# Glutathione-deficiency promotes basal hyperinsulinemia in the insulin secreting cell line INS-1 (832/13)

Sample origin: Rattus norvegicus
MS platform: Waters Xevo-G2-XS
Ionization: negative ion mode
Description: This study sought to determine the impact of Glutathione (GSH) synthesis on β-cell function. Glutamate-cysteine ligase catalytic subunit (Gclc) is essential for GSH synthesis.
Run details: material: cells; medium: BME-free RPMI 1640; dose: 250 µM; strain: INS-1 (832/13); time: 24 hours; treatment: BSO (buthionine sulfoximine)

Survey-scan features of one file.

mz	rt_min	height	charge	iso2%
529.310	2.96	1.0e4	-	-
332.915	2.96	5.8e3	-	-
510.233	2.96	5.7e3	1	46
510.239	2.97	5.0e3	1	52
307.110	2.97	1.1e4	1	-
805.487	2.98	9.6e3	-	-
436.282	2.99	2.1e4	1	-
450.260	2.99	1.3e4	1	-
910.571	2.99	9.9e3	-	-
494.323	3.00	8.2e3	-	-
544.312	3.00	7.7e3	1	37
224.948	3.00	6.3e3	-	-
544.317	3.00	7.7e3	1	36
554.300	3.01	4.1e4	1	-
504.308	3.01	4.1e4	1	-
306.097	3.01	5.1e3	-	-
807.504	3.01	1.8e4	-	-
952.591	3.01	8.1e3	1	-
950.579	3.02	6.6e3	1	-
928.596	3.03	1.2e4	1	19
926.581	3.03	9.4e3	1	-
528.287	3.04	2.7e4	1	-
264.090	3.04	2.0e4	-	-
928.590	3.04	1.3e4	1	17
242.959	3.04	1.3e4	-	-
924.562	3.04	8.2e3	1	-
224.948	3.04	6.0e3	-	-
900.559	3.06	5.7e3	-	-
524.277	3.06	2.3e4	1	-
232.925	3.06	1.1e4	-	-
260.919	3.06	1.0e4	-	-
296.099	3.06	9.5e3	-	-
526.291	3.06	9.0e3	1	-
224.951	3.06	5.5e3	-	-
318.929	3.06	5.0e3	-	-
500.278	3.07	5.5e4	1	-
257.924	3.07	2.5e4	-	-
380.906	3.07	2.0e4	1	-
276.930	3.07	1.8e4	1	-
259.921	3.07	1.6e4	-	-
